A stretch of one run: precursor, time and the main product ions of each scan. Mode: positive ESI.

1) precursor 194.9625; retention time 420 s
- 84.960 (999),
- 85.094 (22),
- 99.944 (43),
- 118.946 (94),
- 119.004 (21),
- 130.948 (73),
- 130.966 (32),
- 131.057 (30),
- 133.006 (29),
- 134.963 (40),
- 135.044 (25),
- 136.046 (41),
- 144.918 (33),
- 144.940 (38),
- 144.958 (85),
- 147.019 (113),
- 148.958 (102),
- 149.000 (47),
- 162.935 (23),
- 163.058 (27),
- 177.020 (38),
- 177.155 (21),
- 185.880 (86)

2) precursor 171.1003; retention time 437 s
- 55.054 (195),
- 61.976 (21),
- 74.928 (68),
- 82.960 (78),
- 85.027 (58),
- 104.959 (21),
- 105.028 (96),
- 105.934 (290),
- 106.924 (21),
- 120.950 (144),
- 121.004 (511),
- 122.970 (999),
- 123.010 (27),
- 126.942 (33),
- 127.003 (87),
- 133.018 (156),
- 135.017 (108),
- 138.962 (191),
- 140.915 (27),
- 152.978 (263),
- 171.100 (356)

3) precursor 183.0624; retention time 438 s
- 69.997 (6),
- 132.902 (25),
- 136.933 (95),
- 142.819 (20),
- 149.091 (7),
- 150.918 (60),
- 150.960 (60),
- 150.989 (128),
- 151.036 (74),
- 154.975 (19),
- 155.129 (10),
- 157.938 (23),
- 160.967 (62),
- 162.981 (38),
- 164.871 (13),
- 164.974 (34),
- 165.013 (23),
- 165.053 (98),
- 166.005 (11),
- 173.980 (58),
- 183.063 (999)

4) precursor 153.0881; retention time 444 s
- 58.959 (163),
- 60.985 (58),
- 73.045 (135),
- 74.999 (67),
- 84.961 (598),
- 88.953 (999),
- 90.993 (178),
- 92.949 (126),
- 93.015 (255),
- 93.033 (73),
- 95.006 (93),
- 95.047 (139),
- 102.943 (99),
- 103.000 (124),
- 104.959 (385),
- 105.010 (673),
- 107.027 (116),
- 107.049 (235),
- 116.928 (295),
- 120.927 (289),
- 120.953 (226),
- 121.004 (803),
- 122.968 (912),
- 123.978 (36),
- 125.060 (39),
- 135.029 (128),
- 137.920 (34),
- 149.023 (65)

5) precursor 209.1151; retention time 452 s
- 84.958 (739),
- 90.977 (269),
- 91.055 (599),
- 94.065 (626),
- 100.955 (360),
- 103.960 (142),
- 112.991 (416),
- 117.117 (436),
- 129.970 (559),
- 135.003 (305),
- 146.935 (999),
- 149.104 (917),
- 151.969 (219),
- 158.979 (887),
- 160.096 (243),
- 161.039 (413),
- 161.918 (632),
- 162.944 (184),
- 162.972 (382),
- 163.018 (359),
- 166.940 (219),
- 172.913 (573),
- 172.955 (704),
- 176.957 (153),
- 190.942 (967),
- 191.044 (385),
- 191.939 (160),
- 209.116 (980)

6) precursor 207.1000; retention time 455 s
- 76.019 (575),
- 84.960 (838),
- 85.030 (355),
- 100.992 (361),
- 106.991 (458),
- 116.906 (513),
- 129.018 (286),
- 132.082 (388),
- 132.890 (783),
- 142.928 (127),
- 142.979 (224),
- 146.935 (231),
- 150.940 (999),
- 155.971 (266),
- 156.970 (905),
- 160.934 (263),
- 162.951 (135),
- 174.913 (539),
- 174.952 (166),
- 174.967 (191),
- 175.149 (128),
- 178.932 (326),
- 186.983 (96),
- 188.948 (529),
- 189.005 (390),
- 189.113 (121),
- 189.967 (225),
- 207.102 (126)

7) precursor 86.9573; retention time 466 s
- 54.946 (59),
- 55.003 (305),
- 56.944 (112),
- 68.981 (215),
- 70.076 (420),
- 70.104 (10),
- 84.969 (34),
- 86.953 (999)

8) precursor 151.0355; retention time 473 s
- 73.004 (83),
- 86.962 (391),
- 88.002 (76),
- 88.912 (61),
- 88.958 (68),
- 89.000 (425),
- 93.056 (52),
- 100.933 (31),
- 100.953 (39),
- 103.015 (999),
- 103.052 (26),
- 104.966 (49),
- 106.981 (34),
- 109.945 (154),
- 118.967 (155),
- 119.007 (184),
- 120.921 (63),
- 121.011 (64),
- 133.024 (250),
- 136.931 (54),
- 137.981 (22)

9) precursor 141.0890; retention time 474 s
- 64.937 (124),
- 71.941 (315),
- 75.000 (25),
- 76.930 (43),
- 76.997 (109),
- 78.964 (163),
- 79.014 (999),
- 79.053 (235),
- 79.060 (132),
- 84.959 (83),
- 95.003 (27),
- 95.085 (44),
- 96.960 (26),
- 96.993 (273),
- 98.974 (96),
- 99.936 (100),
- 100.956 (234),
- 107.007 (46),
- 109.026 (892),
- 109.064 (29),
- 110.956 (180),
- 110.968 (126),
- 122.913 (28),
- 122.952 (364),
- 123.009 (43)

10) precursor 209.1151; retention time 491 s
- 68.982 (223),
- 84.959 (999),
- 107.049 (115),
- 129.982 (235),
- 130.005 (36),
- 133.026 (182),
- 133.913 (65),
- 147.962 (124),
- 149.083 (321),
- 149.106 (49),
- 153.942 (36),
- 158.901 (43),
- 158.980 (36),
- 160.918 (60),
- 160.967 (307),
- 164.943 (398),
- 170.937 (293),
- 172.954 (717),
- 175.925 (219),
- 176.897 (55),
- 176.957 (50),
- 177.037 (82),
- 190.066 (59),
- 190.939 (331),
- 191.042 (132),
- 195.251 (27),
- 209.114 (651)

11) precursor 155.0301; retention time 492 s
- 56.963 (24),
- 59.073 (30),
- 60.987 (52),
- 64.997 (107),
- 67.055 (20),
- 70.981 (46),
- 75.000 (79),
- 76.997 (129),
- 80.994 (113),
- 81.071 (31),
- 84.958 (143),
- 90.902 (69),
- 92.992 (131),
- 95.009 (999),
- 95.071 (22),
- 104.940 (53),
- 106.954 (108),
- 107.014 (25),
- 123.005 (274),
- 124.966 (123),
- 137.009 (77),
- 137.112 (30)

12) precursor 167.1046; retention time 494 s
- 58.942 (443),
- 84.967 (358),
- 88.954 (811),
- 90.968 (278),
- 93.070 (347),
- 97.067 (137),
- 102.934 (810),
- 103.094 (90),
- 104.947 (219),
- 105.009 (94),
- 106.973 (379),
- 106.987 (207),
- 111.047 (535),
- 116.931 (463),
- 116.957 (67),
- 116.980 (102),
- 118.985 (234),
- 120.014 (230),
- 122.947 (406),
- 122.991 (122),
- 125.055 (188),
- 125.937 (192),
- 132.946 (557),
- 134.939 (397),
- 136.985 (999),
- 137.035 (73),
- 148.958 (482),
- 157.897 (279)

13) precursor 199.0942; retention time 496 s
- 84.960 (999),
- 95.006 (44),
- 105.012 (27),
- 116.932 (123),
- 116.953 (25),
- 117.029 (30),
- 120.955 (72),
- 120.993 (54),
- 122.971 (231),
- 124.942 (235),
- 132.954 (61),
- 134.897 (77),
- 134.941 (220),
- 136.983 (58),
- 137.034 (460),
- 138.934 (40),
- 138.964 (105),
- 145.100 (71),
- 150.960 (45),
- 153.093 (44),
- 166.942 (259),
- 166.960 (482),
- 170.968 (143),
- 180.894 (48),
- 180.973 (179),
- 181.006 (52),
- 181.044 (32),
- 181.929 (44)

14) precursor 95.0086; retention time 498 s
- 60.987 (117),
- 63.024 (53),
- 63.926 (29),
- 66.987 (96),
- 79.001 (65),
- 79.028 (5),
- 92.993 (224),
- 95.009 (999)

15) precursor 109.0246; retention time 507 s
- 56.963 (91),
- 74.919 (77),
- 74.958 (5),
- 76.995 (48),
- 77.027 (6),
- 79.014 (233),
- 80.978 (85),
- 84.959 (152),
- 92.983 (238),
- 93.012 (8),
- 101.009 (62),
- 107.008 (25),
- 109.025 (999)

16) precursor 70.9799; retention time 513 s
- 70.980 (225),
- 71.049 (999),
- 71.071 (144),
- 71.095 (20),
- 71.202 (13),
- 71.344 (17)

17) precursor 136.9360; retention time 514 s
- 86.957 (208),
- 87.977 (454),
- 88.997 (327),
- 92.972 (479),
- 103.003 (184),
- 104.938 (417),
- 105.093 (115),
- 109.025 (446),
- 118.920 (383),
- 118.937 (203),
- 118.991 (602),
- 119.011 (999),
- 127.968 (454),
- 128.958 (350),
- 128.981 (32)

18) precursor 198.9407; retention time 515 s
- 84.960 (999),
- 88.953 (104),
- 88.977 (61),
- 120.953 (97),
- 123.044 (83),
- 124.940 (60),
- 133.005 (38),
- 134.889 (53),
- 134.939 (94),
- 134.958 (143),
- 134.990 (50),
- 135.019 (63),
- 136.987 (30),
- 138.965 (81),
- 140.029 (50),
- 148.955 (80),
- 150.964 (35),
- 151.002 (70),
- 152.903 (91),
- 153.103 (43),
- 154.949 (96),
- 156.983 (30),
- 166.956 (251),
- 167.018 (78),
- 168.982 (26),
- 170.973 (53),
- 180.975 (49),
- 198.938 (113)

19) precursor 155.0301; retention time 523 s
- 95.009 (78),
- 122.931 (27),
- 123.004 (999),
- 124.964 (55),
- 127.039 (64),
- 131.955 (37),
- 133.004 (40),
- 136.908 (21),
- 136.927 (26),
- 136.947 (28),
- 137.010 (41),
- 138.962 (32),
- 144.967 (30),
- 155.032 (217)

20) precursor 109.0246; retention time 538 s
- 58.958 (83),
- 69.952 (75),
- 78.961 (49),
- 79.013 (142),
- 84.961 (115),
- 92.985 (57),
- 100.042 (80),
- 101.008 (39),
- 107.008 (23),
- 109.024 (999)

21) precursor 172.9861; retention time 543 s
- 108.951 (68),
- 124.965 (34),
- 140.944 (17),
- 140.977 (23),
- 140.998 (32),
- 144.959 (136),
- 146.035 (23),
- 154.941 (127),
- 154.973 (75),
- 154.996 (7),
- 172.987 (999)

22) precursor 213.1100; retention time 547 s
- 82.942 (33),
- 83.020 (51),
- 83.083 (120),
- 84.960 (999),
- 86.961 (93),
- 98.975 (83),
- 116.931 (141),
- 118.916 (264),
- 130.948 (89),
- 133.913 (69),
- 134.943 (663),
- 148.999 (242),
- 149.091 (74),
- 149.958 (37),
- 159.081 (38),
- 162.936 (223),
- 163.016 (293),
- 168.937 (40),
- 176.897 (55),
- 177.034 (170),
- 180.927 (33),
- 180.957 (121),
- 180.974 (171),
- 181.072 (81),
- 181.123 (53),
- 182.928 (69),
- 194.909 (134),
- 194.935 (55)

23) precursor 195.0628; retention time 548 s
- 84.960 (46),
- 107.049 (104),
- 130.964 (67),
- 148.936 (50),
- 148.957 (71),
- 162.935 (92),
- 162.992 (241),
- 163.028 (6),
- 164.057 (17),
- 176.987 (104),
- 177.039 (32),
- 178.933 (37),
- 195.062 (999)

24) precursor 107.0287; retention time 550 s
- 59.004 (55),
- 74.969 (105),
- 74.985 (15),
- 77.018 (220),
- 78.962 (87),
- 97.957 (348),
- 97.999 (11),
- 107.028 (999)

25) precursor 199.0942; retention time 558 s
- 84.960 (999),
- 85.062 (42),
- 85.964 (180),
- 98.960 (79),
- 100.030 (52),
- 105.009 (41),
- 105.034 (121),
- 106.973 (82),
- 123.012 (103),
- 124.940 (109),
- 135.021 (153),
- 137.032 (41),
- 137.929 (64),
- 138.973 (117),
- 150.965 (228),
- 152.947 (103),
- 152.982 (46),
- 153.026 (58),
- 153.088 (134),
- 154.923 (125),
- 154.953 (80),
- 162.890 (66),
- 166.921 (167),
- 166.963 (130),
- 169.000 (48),
- 170.946 (101),
- 180.977 (74),
- 181.021 (131)

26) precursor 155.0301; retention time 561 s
- 80.993 (26),
- 95.008 (70),
- 122.929 (62),
- 123.004 (999),
- 124.966 (25),
- 129.958 (32),
- 135.019 (28),
- 155.028 (344)

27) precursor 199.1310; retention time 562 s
- 83.086 (164),
- 84.960 (559),
- 86.963 (66),
- 109.031 (39),
- 110.973 (84),
- 120.952 (39),
- 124.936 (157),
- 124.965 (88),
- 126.952 (87),
- 134.941 (53),
- 135.022 (35),
- 135.045 (71),
- 136.987 (157),
- 139.961 (98),
- 148.961 (197),
- 149.015 (102),
- 150.965 (74),
- 154.955 (34),
- 166.937 (145),
- 166.956 (165),
- 166.978 (166),
- 166.993 (134),
- 167.045 (52),
- 167.193 (32),
- 168.902 (182),
- 175.898 (118),
- 181.053 (52),
- 199.131 (999)

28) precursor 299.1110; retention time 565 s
- 53.900 (19),
- 100.079 (73),
- 108.864 (36),
- 168.966 (20),
- 171.050 (130),
- 175.989 (134),
- 188.920 (10),
- 192.851 (28),
- 195.064 (206),
- 195.084 (153),
- 209.753 (9),
- 213.074 (436),
- 213.122 (11),
- 214.077 (71),
- 214.161 (88),
- 216.942 (73),
- 220.880 (25),
- 223.915 (32),
- 225.081 (10),
- 234.967 (16),
- 248.908 (46),
- 249.089 (15),
- 262.900 (30),
- 262.933 (45),
- 263.920 (22),
- 280.897 (64),
- 285.956 (57),
- 299.111 (999)

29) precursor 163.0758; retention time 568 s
- 84.961 (404),
- 102.967 (24),
- 106.960 (21),
- 116.986 (234),
- 121.066 (23),
- 130.965 (999),
- 131.038 (22),
- 135.962 (26),
- 153.947 (25),
- 163.075 (282)

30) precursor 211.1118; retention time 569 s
- 83.087 (245),
- 84.958 (259),
- 86.963 (98),
- 105.035 (219),
- 117.000 (134),
- 119.014 (125),
- 134.998 (231),
- 144.937 (146),
- 147.011 (254),
- 147.952 (69),
- 148.955 (64),
- 150.979 (99),
- 155.898 (272),
- 160.990 (219),
- 162.983 (152),
- 164.130 (173),
- 165.013 (302),
- 166.938 (562),
- 173.957 (97),
- 174.066 (77),
- 178.961 (999),
- 179.067 (162),
- 180.942 (256),
- 180.990 (189),
- 190.939 (58),
- 192.936 (281),
- 193.043 (60),
- 211.111 (918)

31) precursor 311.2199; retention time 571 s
- 57.069 (74),
- 58.958 (47),
- 84.958 (65),
- 127.016 (69),
- 158.954 (59),
- 159.019 (42),
- 159.037 (37),
- 166.942 (56),
- 167.105 (999),
- 189.992 (55),
- 214.940 (128),
- 224.894 (51),
- 231.938 (64),
- 234.894 (50),
- 242.937 (120),
- 242.974 (56),
- 244.971 (43),
- 246.953 (70),
- 260.870 (65),
- 260.946 (82),
- 261.047 (65),
- 265.915 (33),
- 268.971 (39),
- 274.921 (35),
- 274.959 (46),
- 292.883 (54),
- 292.913 (33),
- 292.954 (37)

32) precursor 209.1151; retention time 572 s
- 90.972 (10),
- 144.975 (28),
- 162.987 (53),
- 172.955 (76),
- 177.034 (142),
- 177.051 (59),
- 177.087 (109),
- 177.939 (85),
- 184.010 (29),
- 186.906 (153),
- 186.978 (12),
- 191.046 (89),
- 192.011 (74),
- 192.930 (54),
- 193.929 (59),
- 199.913 (135),
- 199.965 (61),
- 209.114 (999)

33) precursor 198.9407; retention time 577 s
- 56.942 (77),
- 74.997 (133),
- 79.054 (21),
- 84.961 (999),
- 94.977 (37),
- 105.034 (42),
- 109.102 (29),
- 120.952 (107),
- 121.001 (35),
- 123.031 (72),
- 124.937 (112),
- 124.968 (43),
- 127.951 (70),
- 134.945 (62),
- 135.019 (60),
- 136.983 (30),
- 137.038 (86),
- 138.960 (37),
- 148.956 (25),
- 150.964 (43),
- 155.051 (36),
- 158.905 (59),
- 162.939 (43),
- 164.890 (65),
- 166.958 (180),
- 180.973 (41),
- 180.995 (40),
- 198.942 (66)

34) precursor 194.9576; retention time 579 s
- 84.960 (913),
- 130.966 (586),
- 132.899 (63),
- 148.962 (382),
- 149.011 (142),
- 150.964 (159),
- 162.939 (307),
- 162.955 (228),
- 162.989 (999),
- 163.028 (135),
- 163.072 (35),
- 164.977 (63),
- 168.932 (297),
- 171.113 (114),
- 176.145 (257),
- 176.953 (502),
- 176.967 (375),
- 176.996 (340),
- 177.028 (218),
- 178.176 (126)

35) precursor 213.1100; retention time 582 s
- 68.980 (167),
- 81.950 (208),
- 83.019 (133),
- 84.960 (999),
- 96.086 (163),
- 132.958 (603),
- 134.943 (350),
- 134.978 (183),
- 138.916 (187),
- 139.077 (352),
- 147.021 (413),
- 148.959 (111),
- 148.998 (292),
- 150.963 (150),
- 150.996 (345),
- 151.922 (238),
- 153.004 (284),
- 153.093 (144),
- 158.906 (491),
- 163.019 (328),
- 166.942 (213),
- 167.091 (238),
- 176.899 (138),
- 177.031 (771),
- 180.975 (420),
- 194.908 (843),
- 194.941 (285),
- 213.109 (731)

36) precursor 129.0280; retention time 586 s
- 56.004 (39),
- 56.941 (41),
- 58.960 (36),
- 68.983 (5),
- 72.935 (14),
- 83.009 (47),
- 84.960 (165),
- 85.025 (32),
- 85.113 (9),
- 97.003 (118),
- 100.934 (80),
- 100.953 (51),
- 101.009 (67),
- 101.059 (31),
- 109.025 (153),
- 129.030 (999)

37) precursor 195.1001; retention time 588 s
- 84.960 (999),
- 95.023 (46),
- 101.026 (29),
- 116.933 (241),
- 116.963 (79),
- 117.959 (23),
- 118.945 (104),
- 130.945 (80),
- 130.966 (25),
- 133.005 (51),
- 134.942 (135),
- 135.045 (23),
- 144.937 (25),
- 147.019 (25),
- 148.960 (61),
- 148.971 (39),
- 150.917 (36),
- 159.089 (64),
- 162.935 (52),
- 169.998 (68),
- 170.936 (79)

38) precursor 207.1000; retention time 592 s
- 84.957 (999),
- 84.982 (32),
- 92.952 (53),
- 107.005 (193),
- 114.987 (610),
- 115.017 (42),
- 142.956 (101),
- 142.981 (291),
- 156.974 (516),
- 160.945 (353),
- 160.991 (190),
- 174.962 (584),
- 174.996 (44),
- 175.967 (837),
- 176.020 (49),
- 189.972 (539),
- 207.103 (421)

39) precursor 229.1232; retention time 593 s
- 56.965 (521),
- 56.989 (39),
- 57.000 (25),
- 81.015 (24),
- 84.958 (428),
- 97.098 (110),
- 118.922 (110),
- 139.024 (61),
- 148.935 (230),
- 150.947 (21),
- 151.914 (121),
- 153.060 (206),
- 158.996 (224),
- 164.930 (216),
- 164.966 (293),
- 165.077 (155),
- 166.938 (402),
- 172.923 (350),
- 178.979 (295),
- 179.030 (109),
- 183.085 (100),
- 199.062 (304),
- 202.926 (520),
- 202.965 (47),
- 203.003 (21),
- 210.963 (210),
- 211.068 (65),
- 229.125 (999)

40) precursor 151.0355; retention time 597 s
- 73.004 (78),
- 75.000 (62),
- 84.961 (131),
- 86.957 (586),
- 88.998 (233),
- 95.048 (102),
- 100.933 (69),
- 100.955 (76),
- 102.943 (22),
- 103.014 (999),
- 109.100 (46),
- 116.928 (59),
- 118.965 (44),
- 119.007 (275),
- 119.937 (23),
- 122.949 (124),
- 126.965 (92),
- 132.900 (120),
- 133.025 (345),
- 134.938 (22)

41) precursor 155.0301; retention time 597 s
- 60.989 (24),
- 84.960 (64),
- 90.976 (20),
- 92.989 (26),
- 95.007 (78),
- 119.964 (20),
- 122.930 (151),
- 123.003 (999),
- 124.964 (67),
- 125.973 (22),
- 127.017 (30),
- 136.934 (39),
- 138.964 (37),
- 155.029 (565)

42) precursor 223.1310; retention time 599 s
- 63.897 (83),
- 77.890 (35),
- 84.958 (999),
- 88.978 (301),
- 90.975 (129),
- 101.097 (454),
- 134.903 (36),
- 146.954 (173),
- 154.895 (337),
- 158.984 (27),
- 164.040 (155),
- 164.932 (229),
- 172.931 (877),
- 172.957 (172),
- 172.999 (49),
- 173.966 (222),
- 174.943 (205),
- 176.912 (394),
- 176.989 (202),
- 184.110 (70),
- 186.979 (75),
- 190.966 (274),
- 191.013 (260),
- 191.106 (631),
- 204.906 (282),
- 204.982 (368),
- 211.921 (111),
- 223.135 (165)

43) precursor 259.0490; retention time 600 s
- 73.066 (248),
- 84.960 (999),
- 131.001 (82),
- 138.917 (123),
- 151.007 (313),
- 153.004 (204),
- 154.948 (130),
- 156.031 (92),
- 159.051 (231),
- 159.957 (98),
- 165.868 (152),
- 170.927 (164),
- 171.088 (176),
- 176.946 (138),
- 180.119 (88),
- 182.155 (257),
- 194.910 (101),
- 194.937 (457),
- 198.939 (234),
- 199.032 (164),
- 212.920 (354),
- 212.954 (144),
- 213.097 (333),
- 217.095 (477),
- 222.951 (137),
- 224.910 (133),
- 242.189 (145),
- 259.045 (362)

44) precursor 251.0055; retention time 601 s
- 56.965 (225),
- 84.961 (165),
- 133.045 (26),
- 142.982 (91),
- 144.910 (47),
- 160.994 (80),
- 165.056 (38),
- 171.901 (79),
- 172.945 (53),
- 175.026 (41),
- 175.906 (49),
- 176.975 (50),
- 188.970 (278),
- 190.941 (72),
- 200.927 (59),
- 200.967 (85),
- 201.037 (74),
- 203.990 (53),
- 204.908 (85),
- 205.003 (999),
- 205.070 (54),
- 205.903 (56),
- 206.079 (72),
- 214.944 (47),
- 214.969 (36),
- 215.944 (61),
- 218.993 (40),
- 232.909 (58)

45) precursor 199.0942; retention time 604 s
- 58.963 (73),
- 73.037 (57),
- 84.960 (999),
- 99.098 (243),
- 102.093 (21),
- 105.010 (67),
- 116.928 (77),
- 118.979 (46),
- 134.992 (69),
- 135.031 (118),
- 136.985 (212),
- 137.032 (116),
- 138.984 (47),
- 148.964 (22),
- 150.965 (273),
- 150.998 (62),
- 152.917 (111),
- 163.024 (93),
- 166.959 (233),
- 166.998 (73),
- 167.014 (43),
- 167.044 (57),
- 174.959 (30),
- 175.785 (33),
- 179.002 (52),
- 180.975 (200),
- 181.007 (29),
- 199.095 (90)

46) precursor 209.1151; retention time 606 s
- 73.065 (15),
- 130.966 (81),
- 144.992 (74),
- 162.990 (67),
- 176.941 (76),
- 176.966 (141),
- 177.004 (24),
- 177.040 (14),
- 190.947 (21),
- 191.127 (40),
- 192.127 (30),
- 192.959 (50),
- 209.115 (999)

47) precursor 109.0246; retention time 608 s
- 56.989 (24),
- 65.000 (56),
- 67.053 (30),
- 68.980 (27),
- 76.927 (95),
- 76.997 (26),
- 79.012 (250),
- 79.957 (14),
- 81.031 (73),
- 84.959 (126),
- 98.987 (29),
- 99.961 (65),
- 101.010 (98),
- 109.025 (999)

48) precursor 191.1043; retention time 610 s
- 56.966 (218),
- 68.981 (729),
- 73.064 (999),
- 73.087 (37),
- 81.068 (278),
- 81.078 (156),
- 84.960 (970),
- 86.965 (618),
- 88.976 (634),
- 89.000 (52),
- 118.080 (93),
- 126.950 (563),
- 126.999 (268),
- 127.956 (855),
- 128.012 (48),
- 129.041 (202),
- 133.945 (939),
- 141.953 (392),
- 143.027 (180),
- 144.946 (510),
- 160.964 (327),
- 172.933 (460),
- 172.998 (112),
- 183.908 (204),
- 187.199 (131),
- 191.101 (583)

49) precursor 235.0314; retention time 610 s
- 56.963 (64),
- 62.981 (117),
- 84.961 (131),
- 90.976 (215),
- 126.967 (105),
- 128.934 (203),
- 129.010 (195),
- 140.970 (124),
- 143.002 (137),
- 144.991 (70),
- 156.946 (38),
- 158.906 (135),
- 158.959 (99),
- 170.936 (315),
- 172.868 (206),
- 172.994 (478),
- 173.033 (374),
- 173.922 (62),
- 173.993 (123),
- 185.033 (145),
- 186.988 (169),
- 188.947 (167),
- 189.032 (239),
- 190.944 (63),
- 203.018 (44),
- 216.942 (229),
- 217.019 (999),
- 217.934 (73)

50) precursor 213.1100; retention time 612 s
- 58.960 (58),
- 73.060 (89),
- 82.941 (22),
- 83.088 (20),
- 84.961 (999),
- 85.006 (20),
- 99.041 (56),
- 103.035 (116),
- 107.084 (171),
- 121.062 (91),
- 134.943 (51),
- 140.994 (38),
- 142.935 (23),
- 147.024 (108),
- 150.955 (76),
- 151.030 (153),
- 154.965 (62),
- 159.957 (76),
- 163.015 (471),
- 164.926 (150),
- 170.914 (163),
- 177.034 (128),
- 180.988 (117),
- 181.069 (39),
- 194.907 (190),
- 195.105 (27),
- 213.112 (290)

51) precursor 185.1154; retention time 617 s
- 56.049 (525),
- 58.960 (164),
- 68.982 (323),
- 83.004 (263),
- 86.955 (179),
- 100.934 (51),
- 105.010 (666),
- 106.147 (22),
- 121.005 (201),
- 122.970 (146),
- 123.117 (73),
- 127.010 (311),
- 134.929 (99),
- 135.017 (244),
- 136.984 (999),
- 137.027 (21),
- 149.091 (99),
- 152.960 (255),
- 152.981 (635),
- 153.029 (45),
- 154.992 (456),
- 166.926 (443),
- 166.995 (563),
- 167.020 (39),
- 185.114 (347)

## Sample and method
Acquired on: 6545 Q-TOF LC/MS
Study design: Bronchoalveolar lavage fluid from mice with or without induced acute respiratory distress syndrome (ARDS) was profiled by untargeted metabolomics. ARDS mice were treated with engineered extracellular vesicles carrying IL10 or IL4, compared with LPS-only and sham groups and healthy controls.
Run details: run type: blank
Data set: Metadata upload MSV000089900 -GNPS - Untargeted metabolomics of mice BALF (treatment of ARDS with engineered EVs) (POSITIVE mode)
